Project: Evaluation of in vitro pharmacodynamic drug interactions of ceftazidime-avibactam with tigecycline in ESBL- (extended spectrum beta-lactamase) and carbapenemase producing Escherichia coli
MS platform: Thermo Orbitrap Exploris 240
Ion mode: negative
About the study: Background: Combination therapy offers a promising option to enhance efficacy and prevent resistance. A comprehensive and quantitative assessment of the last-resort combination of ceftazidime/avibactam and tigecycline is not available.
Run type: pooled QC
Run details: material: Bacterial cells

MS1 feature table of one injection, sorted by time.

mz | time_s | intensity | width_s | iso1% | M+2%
167.8368 | 71 | 3.9e5 | 11 | - | -
169.8337 | 71 | 3.3e5 | 9 | - | -
106.0411 | 71 | 1.5e6 | 2 | - | -
171.8322 | 73 | 1.2e5 | 4 | - | -
65.0146 | 74 | 8.0e5 | 6 | - | -
160.9357 | 74 | 8.2e4 | 12 | - | -
641.0902 | 74 | 7.1e4 | 33 | - | -
194.9059 | 74 | 4.1e5 | 6 | - | -
236.9529 | 74 | 8.1e4 | 6 | - | -
146.9661 | 76 | 1.5e5 | 6 | - | -
241.1198 | 76 | 1.2e5 | 26 | - | -
692.5141 | 76 | 7.6e4 | 6 | - | -
172.9581 | 76 | 1.1e6 | 13 | - | -
141.0171 | 76 | 9.1e5 | 22 | - | -
196.9945 | 76 | 5.0e5 | 13 | - | -
94.9807 | 76 | 4.4e5 | 21 | - | -
100.9337 | 76 | 3.0e5 | 19 | - | -
154.9476 | 76 | 2.8e5 | 11 | - | -
213.1498 | 76 | 2.6e5 | 6 | - | -
131.0363 | 76 | 2.0e5 | 2 | - | -
255.1004 | 76 | 1.8e5 | 6 | - | -
770.4945 | 76 | 1.2e5 | 16 | - | -
718.4742 | 76 | 1.0e5 | 15 | - | -
253.1115 | 77 | 4.9e5 | 4 | - | -
239.1264 | 77 | 4.2e5 | 4 | - | -
328.1687 | 77 | 2.3e5 | 6 | 19 | 33
89.0245 | 77 | 2.3e5 | 48 | - | -
277.1479 | 77 | 1.4e5 | 3 | - | -
363.1850 | 77 | 1.2e5 | 4 | - | -
316.9823 | 77 | 1.1e5 | 12 | - | -
96.9697 | 77 | 9.7e4 | 16 | - | -
694.4729 | 77 | 9.6e4 | 14 | - | -
660.9564 | 77 | 9.4e4 | 6 | - | -
337.2363 | 77 | 8.9e4 | 16 | - | -
677.4950 | 77 | 7.7e4 | 11 | - | -
119.0171 | 77 | 7.6e5 | 21 | - | -
179.0383 | 77 | 4.6e5 | 21 | - | -
208.9348 | 77 | 1.7e5 | 6 | - | -
280.9975 | 77 | 1.0e5 | 18 | - | -
338.9647 | 77 | 9.7e4 | 5 | - | -
174.9549 | 77 | 9.2e4 | 11 | - | -
685.9646 | 77 | 8.2e4 | 4 | - | -
321.2106 | 77 | 8.2e4 | 4 | - | -
393.2685 | 77 | 7.0e4 | 3 | - | -
232.9248 | 78 | 1.2e6 | 13 | - | -
310.9023 | 78 | 4.3e5 | 13 | - | -
233.9244 | 78 | 2.2e5 | 13 | - | -
293.1800 | 78 | 2.0e5 | 4 | - | -
292.9460 | 78 | 1.8e5 | 11 | - | -
221.0308 | 78 | 1.6e5 | 11 | - | -
234.9216 | 78 | 1.4e5 | 14 | - | -
293.8912 | 78 | 1.1e5 | 13 | - | -
229.1559 | 78 | 1.1e5 | 28 | - | -
210.9318 | 78 | 7.9e4 | 8 | - | -
292.8916 | 79 | 5.3e5 | 13 | - | -
130.9443 | 79 | 2.3e5 | 15 | - | -
166.9839 | 79 | 1.2e5 | 20 | - | -
311.9019 | 79 | 1.1e5 | 9 | - | -
173.9576 | 79 | 1.0e5 | 9 | - | -
352.2135 | 79 | 3.2e5 | 39 | - | -
379.2528 | 79 | 1.8e5 | 14 | 23 | -
266.1514 | 79 | 1.6e5 | 21 | - | -
257.9608 | 79 | 1.3e5 | 13 | - | -
381.2323 | 79 | 9.1e4 | 9 | - | -
692.4583 | 79 | 7.8e4 | 12 | - | -
109.0408 | 80 | 1.8e6 | 3 | - | -
91.0302 | 80 | 1.6e6 | 3 | - | -
92.0255 | 80 | 1.6e6 | 3 | - | -
131.0364 | 80 | 1.6e6 | 3 | - | -
133.0521 | 80 | 1.5e6 | 3 | - | -
130.0412 | 80 | 1.3e6 | 3 | - | -
132.0568 | 80 | 1.2e6 | 2 | 6 | 25
120.0568 | 80 | 1.2e6 | 3 | - | -
118.0412 | 80 | 1.2e6 | 3 | - | -
163.0627 | 80 | 1.1e6 | 3 | - | -
124.0517 | 80 | 9.7e5 | 3 | - | -
121.0521 | 80 | 9.5e5 | 3 | - | -
186.0787 | 80 | 9.1e5 | 6 | 9 | -
157.0521 | 80 | 9.1e5 | 4 | 9 | -
147.0678 | 80 | 8.9e5 | 3 | 8 | -
256.9612 | 80 | 8.8e5 | 13 | - | -
171.0678 | 80 | 8.2e5 | 8 | - | -
159.0678 | 80 | 8.0e5 | 3 | - | -
68.0142 | 80 | 7.5e5 | 3 | - | -
172.0631 | 80 | 7.2e5 | 4 | - | -
90.0098 | 80 | 7.0e5 | 4 | - | -
66.0098 | 80 | 6.7e5 | 4 | - | -
122.0361 | 80 | 6.7e5 | 3 | - | -
65.9986 | 80 | 6.2e5 | 3 | - | -
82.0411 | 80 | 6.1e5 | 4 | - | -
97.0408 | 80 | 5.5e5 | 3 | - | -
67.0302 | 80 | 5.3e5 | 4 | - | -
82.0299 | 80 | 4.9e5 | 3 | - | -
225.0896 | 80 | 4.9e5 | 4 | - | -
99.0201 | 80 | 4.8e5 | 4 | - | -
134.0361 | 80 | 4.7e5 | 3 | - | -
198.0787 | 80 | 4.6e5 | 8 | - | -
104.0256 | 80 | 4.6e5 | 3 | - | -
116.0255 | 80 | 4.5e5 | 3 | - | -
136.0518 | 80 | 4.5e5 | 3 | - | -
